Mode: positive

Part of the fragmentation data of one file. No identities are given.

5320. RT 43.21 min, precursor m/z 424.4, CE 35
strong (>30%): 379.9 414.9 397.6 415.7 409.6 407.0 417.8
medium (5-30%): 354.1 351.9 406.1 369.6 360.5 381.1 395.9 379.1 398.9 361.9 365.4 408.4 334.0 419.9 353.1

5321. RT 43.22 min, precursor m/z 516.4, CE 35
strong (>30%): 288.2
medium (5-30%): 507.4 497.7
weak (<5%): 498.7

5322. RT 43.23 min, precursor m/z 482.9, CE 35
strong (>30%): 471.1 353.2 240.0
medium (5-30%): 325.2 465.3 473.5 419.1 439.8 466.7 437.4 467.6 438.1 482.9 393.0 440.5 411.0 422.9 410.1 464.7 474.5 422.1 463.8

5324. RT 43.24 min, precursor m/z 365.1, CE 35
strong (>30%): 213.1 185.1 288.2
medium (5-30%): 281.3

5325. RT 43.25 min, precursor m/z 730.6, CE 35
strong (>30%): 288.3 289.2 290.2
medium (5-30%): 713.5 712.6
weak (<5%): 271.1 442.3

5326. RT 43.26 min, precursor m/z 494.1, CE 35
strong (>30%): 434.7 484.6 449.8 421.6 475.8 493.8 481.8
medium (5-30%): 422.7 450.9 433.5 487.4 435.8 431.1 384.8 485.7 454.8 477.0 453.9 473.6 479.4 436.7 333.0

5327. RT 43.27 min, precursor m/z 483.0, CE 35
strong (>30%): 471.2 353.1
medium (5-30%): 240.0 473.4 325.2 354.2 474.4 464.6 465.3 392.8 441.0 182.0 438.1 419.1 440.0 482.9 326.2 469.1 423.1 349.0 241.2 467.2

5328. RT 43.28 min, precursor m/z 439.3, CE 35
strong (>30%): 395.9 429.6 421.1 430.4 413.9 395.1 411.9 422.1 367.9 366.8
medium (5-30%): 394.3 349.0 412.9 410.7 365.6 423.5 378.0 369.0 385.9 378.9 424.3 397.3

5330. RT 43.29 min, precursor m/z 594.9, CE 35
strong (>30%): 553.7
medium (5-30%): 500.8

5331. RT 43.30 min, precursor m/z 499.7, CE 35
strong (>30%): 490.0 481.3 491.0 499.5 482.1 426.1 483.2 384.2 487.3 454.8 409.0 455.9 442.3 438.0 427.0 489.1 417.4 422.3 473.8 444.0
medium (5-30%): 434.9 410.1

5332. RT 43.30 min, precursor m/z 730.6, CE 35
strong (>30%): 288.2 289.3 290.3
medium (5-30%): 713.6 712.5 443.3
weak (<5%): 442.3 271.2 272.2

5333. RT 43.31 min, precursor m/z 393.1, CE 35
strong (>30%): 383.6 288.2
medium (5-30%): 384.5 302.9 321.8 393.0 320.9 349.9 348.9 381.8 305.8 375.2 175.1 338.3 352.0 320.1 374.4 386.9 289.2 347.9 390.7 366.9

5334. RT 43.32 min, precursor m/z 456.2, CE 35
strong (>30%): 446.7 456.0 444.2 411.9 445.5
medium (5-30%): 438.2 447.5 396.8 439.3 383.4 412.9 401.2 440.1 437.6 415.1 411.1 430.7 448.6 391.8 413.8 441.0 453.9

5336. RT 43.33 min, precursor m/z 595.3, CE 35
strong (>30%): 553.7
medium (5-30%): 501.0

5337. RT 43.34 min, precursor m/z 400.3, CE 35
strong (>30%): 391.0 329.1 400.0 384.8 386.0 357.0 355.3 356.2 383.4 382.1 372.0 394.6 373.8 294.8 393.7 344.0 374.8 342.1 389.4 360.3 327.0 345.1

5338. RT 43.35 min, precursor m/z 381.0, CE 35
strong (>30%): 380.8 337.1 371.4 362.7 363.3
medium (5-30%): 308.9 336.3 375.0 356.8 292.9 354.6 370.4 366.4 337.9 307.9 338.8 310.9 325.9 372.1 373.0 367.6 320.2

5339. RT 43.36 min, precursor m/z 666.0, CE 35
strong (>30%): 648.4 656.7 647.6 594.8 592.9 624.0 666.0 654.1 579.4 622.6 606.1 577.0 575.7 649.5 608.3 640.7 547.6 584.9 552.4 471.7 595.9 593.8

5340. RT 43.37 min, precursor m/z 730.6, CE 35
strong (>30%): 288.1 289.2 290.3
medium (5-30%): 713.6 712.6 443.2 442.3 271.3
weak (<5%): 556.4 272.2 501.6

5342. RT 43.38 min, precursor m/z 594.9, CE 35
strong (>30%): 553.7
medium (5-30%): 500.9 583.0
weak (<5%): 583.8 585.6 578.5

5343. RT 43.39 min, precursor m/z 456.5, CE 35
strong (>30%): 447.5 446.5 439.1 456.9 438.1 440.4 381.8 395.9 412.0 413.1 444.1 441.7 396.9 448.6 383.9
medium (5-30%): 445.2 365.9 430.6 450.0 383.1 442.7 391.7

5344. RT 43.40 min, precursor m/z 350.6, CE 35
strong (>30%): 305.9 350.7 307.1 341.0 341.9 323.8 332.1 309.1 333.1 324.9 326.8 339.9 294.1 322.9 305.2 326.1 282.1 336.0 321.7
medium (5-30%): 279.1 349.0 282.9

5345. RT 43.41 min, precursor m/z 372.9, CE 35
strong (>30%): 362.7 372.8 355.0 344.6 363.9 329.0 246.1 354.1
medium (5-30%): 346.7 298.9 316.6 313.1 289.3 352.5 315.3 263.9 356.2 288.2 364.8 349.8 302.0 345.8

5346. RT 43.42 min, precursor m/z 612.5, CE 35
strong (>30%): 593.9 355.0 600.4 357.1 602.9 356.2 539.5 540.7 604.0 568.3 592.1 598.9 570.2 538.4 569.1 384.3
medium (5-30%): 527.6 571.1 551.4 594.9 537.4 602.2

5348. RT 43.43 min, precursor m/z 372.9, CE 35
strong (>30%): 363.8 363.2 288.3 212.9 355.1 354.0 356.1 372.9 312.9
medium (5-30%): 185.0 357.5 289.2 246.0 330.5 329.0 298.7 229.2 315.1 314.2 347.0 328.1 214.0

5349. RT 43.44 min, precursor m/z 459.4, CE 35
strong (>30%): 450.0 441.1 442.2 414.5 415.2 459.5 444.5 378.8 450.9 398.7
medium (5-30%): 419.4 416.3 401.0 432.1 388.9 402.2 447.2 329.0 403.2 384.8 394.3 387.1

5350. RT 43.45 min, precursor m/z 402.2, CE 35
strong (>30%): 328.8 384.0 357.9 393.3 363.8 373.9 392.6
medium (5-30%): 274.0 347.0 344.0 358.8 394.1 344.8 362.4 396.7 376.7 343.1 391.7 385.3 337.0 386.2 331.1

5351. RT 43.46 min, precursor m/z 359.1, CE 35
strong (>30%): 231.9 299.0 249.9 350.6 349.8 315.1 317.0 314.4 348.9 353.1 341.0 352.0 267.9 359.1
medium (5-30%): 333.0 321.2 319.0 331.2 342.1 317.8 332.1 270.0

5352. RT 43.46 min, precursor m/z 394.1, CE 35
strong (>30%): 321.8 350.0 384.6 305.7 385.4 288.1
medium (5-30%): 367.6 393.9 375.3 331.8 323.1 319.9 339.6 376.2 303.8 383.7 351.0 336.7 387.8 330.1 349.1 324.0

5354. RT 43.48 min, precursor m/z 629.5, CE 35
strong (>30%): 288.2
medium (5-30%): 612.6
weak (<5%): 271.1

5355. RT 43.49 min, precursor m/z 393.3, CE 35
strong (>30%): 383.6 288.1 384.5 302.8 321.8 349.8 305.8 374.9 320.8
medium (5-30%): 319.9 348.9 366.8 386.9 393.1 335.7 331.3 175.1 382.2 334.5 385.8 289.1 336.9

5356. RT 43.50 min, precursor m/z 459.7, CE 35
strong (>30%): 345.3 442.2 450.3 441.1 447.8 416.1 451.0 433.9 400.5 404.3 443.3
medium (5-30%): 431.7 444.8 415.2 459.9 387.1 445.8 449.3 385.3 401.9 403.0 399.1

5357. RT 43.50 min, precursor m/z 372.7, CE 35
strong (>30%): 362.9 372.9 288.2 354.1 355.1 245.1 327.9 245.9
medium (5-30%): 348.8 344.9 329.0 299.0 317.0 298.2 365.8 315.0 363.9 329.8 347.0 313.8 316.0 331.0

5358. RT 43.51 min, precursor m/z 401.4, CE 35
strong (>30%): 328.8 392.5 356.7 394.8 346.1 391.5 375.9 359.9 383.8 390.8 387.2
medium (5-30%): 389.5 373.6 357.8 385.2 386.0 329.9 383.2 358.6 393.5 376.8 374.8

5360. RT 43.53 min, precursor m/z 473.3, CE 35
strong (>30%): 345.3 461.4 455.2 472.9 464.5 240.1
medium (5-30%): 463.6 353.2 456.3 466.4 412.9 457.9 473.6 429.7 432.1 428.8 453.0 418.8 327.3 446.2 465.4 409.3

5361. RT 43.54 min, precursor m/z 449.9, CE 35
strong (>30%): 440.8 406.0 434.5 423.8 449.8 405.3 432.4 439.8 408.8 345.6
medium (5-30%): 442.1 424.7 359.8 437.6 362.8 431.7 443.4 435.6 391.0 406.8 430.9 379.8

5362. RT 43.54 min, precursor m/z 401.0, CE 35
strong (>30%): 400.8 391.4 383.2 356.9 392.3 395.4 390.6 393.3 294.7 355.8 329.1 376.8 373.1 389.1 374.0 344.0 386.2
medium (5-30%): 396.5 387.1 394.5 375.8 345.9

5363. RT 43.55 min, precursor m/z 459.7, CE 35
strong (>30%): 450.2 345.4 442.1 441.1 447.8 443.5 415.2
medium (5-30%): 416.2 451.1 448.9 398.9 331.8 385.9 400.7 417.6 399.7 414.3 451.8 387.9 175.0 459.9 433.7

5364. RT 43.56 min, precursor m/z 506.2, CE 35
strong (>30%): 496.7 462.8 497.5 488.3 494.0 461.6 433.6 491.5 438.9 446.4 479.9 492.6 434.9 449.2 480.7 415.8 498.7 495.7
medium (5-30%): 451.1 482.0 416.9 444.3

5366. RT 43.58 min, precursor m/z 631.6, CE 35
strong (>30%): 558.2 613.6 555.4 622.5 589.7 567.3 621.1 560.1 588.8 538.1 564.1 618.9 575.4 615.9 566.5 557.1 605.7 631.8 614.8 524.5 509.0 504.1

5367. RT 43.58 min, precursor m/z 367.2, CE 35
strong (>30%): 367.0 239.7 323.0 349.2 340.8 357.9 338.9 302.6 240.9 359.0 350.4 356.9 296.3
medium (5-30%): 348.4 325.0 342.7 322.3 360.4 310.0 257.9 278.8 340.1

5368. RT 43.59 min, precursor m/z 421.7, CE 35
strong (>30%): 331.8 331.1 411.9 349.9 403.1 348.9 421.7 362.8
medium (5-30%): 376.9 317.0 377.8 379.9 392.9 416.8 381.7 347.8 318.0 404.1 406.9 346.5 393.9 412.7

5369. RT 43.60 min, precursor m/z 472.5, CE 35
strong (>30%): 462.9 455.0 454.0 456.4 472.8 457.6 463.9 345.6
medium (5-30%): 429.1 460.0 427.1 431.8 445.8 400.9 466.8 432.5 465.8 461.0 413.4 398.9 430.9 365.3

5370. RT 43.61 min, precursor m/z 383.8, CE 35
strong (>30%): 374.9
medium (5-30%): 304.1 304.8 344.9
weak (<5%): 339.0

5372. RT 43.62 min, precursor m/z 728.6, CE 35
strong (>30%): 288.2
medium (5-30%): 711.6 710.6 441.2
weak (<5%): 271.2

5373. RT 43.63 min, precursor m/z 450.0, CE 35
strong (>30%): 440.2 441.2 435.1 423.6 449.7 406.0 424.6 434.3 444.4 432.1 439.0 433.3 386.7 377.8
medium (5-30%): 359.9 407.0 408.9 362.8 379.8 445.4 390.6 385.2

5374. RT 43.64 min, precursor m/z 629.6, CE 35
strong (>30%): 288.2
medium (5-30%): 612.5 611.5
weak (<5%): 620.2

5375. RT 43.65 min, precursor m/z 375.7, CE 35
strong (>30%): 332.0 330.9 246.7 264.6 365.9 366.7 248.0 356.9 370.0 358.1 349.8 375.8 351.8 348.7 318.8 363.6 304.2 347.7
medium (5-30%): 332.8 364.6 287.9 362.5

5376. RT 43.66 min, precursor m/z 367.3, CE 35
strong (>30%): 323.0 340.8 239.8 349.1 240.9 356.6 357.6 350.0 338.9
medium (5-30%): 358.7 278.8 324.9 297.8 325.9 323.9 322.1 327.8 302.9 343.8 341.7 342.8 276.9

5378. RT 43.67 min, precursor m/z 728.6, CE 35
strong (>30%): 288.2
medium (5-30%): 711.6 710.6
weak (<5%): 271.2 441.3

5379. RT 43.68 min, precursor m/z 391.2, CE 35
strong (>30%): 347.6 382.1 333.3 382.9 227.1 346.5
medium (5-30%): 373.4 319.2 352.2 301.0 242.2 352.9 348.4 380.2 320.0 391.5 312.0 326.2 324.9 318.2 370.4 379.0

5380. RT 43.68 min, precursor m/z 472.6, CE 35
strong (>30%): 455.1 463.5 345.3 454.0 461.4 428.9 457.6 473.0 288.0 399.0 458.7 462.5 464.4
medium (5-30%): 460.4 410.5 456.3 412.8 427.8 446.8 397.6 470.5 431.7

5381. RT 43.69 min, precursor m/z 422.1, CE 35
strong (>30%): 331.8 412.7
medium (5-30%): 349.7 317.9 362.8 348.9 404.2 332.8 378.1 377.0 419.8 380.0 413.8 421.8 393.6 350.8 362.1 403.2
weak (<5%): 379.1 406.7 394.6

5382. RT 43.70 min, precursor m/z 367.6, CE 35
strong (>30%): 322.8 340.7 349.1 358.2 323.9 350.2 356.4 239.8
medium (5-30%): 326.0 343.8 240.8 367.9 296.9 338.9 352.1 277.0 303.0 311.2 213.0 341.7 324.8 310.3

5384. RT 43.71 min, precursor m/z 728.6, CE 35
strong (>30%): 288.2
medium (5-30%): 711.6 710.6
weak (<5%): 441.3

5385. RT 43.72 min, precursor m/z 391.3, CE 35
strong (>30%): 347.5 382.2 382.9 333.3 227.1
medium (5-30%): 319.4 373.2 311.8 346.3 352.2 242.3 348.4 300.9 326.0 324.9 349.3 353.0 380.5 379.3 288.3 213.0 317.0

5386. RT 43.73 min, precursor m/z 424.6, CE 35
strong (>30%): 379.9 424.9 397.7 415.7 415.1 380.7 406.3 334.8 396.1 333.8
medium (5-30%): 352.0 364.0 416.6 368.2 382.0 338.8 413.0 400.4 398.6 370.1 407.4 297.4

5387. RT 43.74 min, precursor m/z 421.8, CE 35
strong (>30%): 331.8
medium (5-30%): 349.2 412.8 378.2 330.9 403.4 377.0 412.1 317.9 362.9 317.1 349.9 395.8 410.0 379.9 393.0 420.0 422.1 414.8 348.2 394.0 360.6

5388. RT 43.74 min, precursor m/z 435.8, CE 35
strong (>30%): 426.8
medium (5-30%): 345.7 331.9 199.1 418.4 435.9 376.9 300.3 363.7
weak (<5%): 420.7 423.9 392.0 362.9 391.0

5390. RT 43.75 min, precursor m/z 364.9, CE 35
strong (>30%): 213.0 185.0 288.3
medium (5-30%): 281.2

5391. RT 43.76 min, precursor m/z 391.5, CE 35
strong (>30%): 382.5 347.4
medium (5-30%): 333.2 227.3 352.4 346.5 319.1 373.0 348.4
weak (<5%): 333.8 300.9

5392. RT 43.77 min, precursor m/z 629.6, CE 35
strong (>30%): 288.2
medium (5-30%): 612.4 611.3
weak (<5%): 271.2

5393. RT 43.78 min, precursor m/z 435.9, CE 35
strong (>30%): 426.8
medium (5-30%): 345.9 427.5 331.9 198.9 435.7 418.0 391.9 300.2 362.9 376.9 363.6 421.2 392.8 412.7
weak (<5%): 371.7 428.1 423.8 272.2 425.5 374.8

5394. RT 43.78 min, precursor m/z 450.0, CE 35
strong (>30%): 440.7 438.1 423.7 406.0 449.9 424.8
medium (5-30%): 421.7 434.5 431.6 322.0 432.3 359.9 378.0 407.0 405.2 386.8 433.3 442.4 387.8 441.7 345.9 390.2
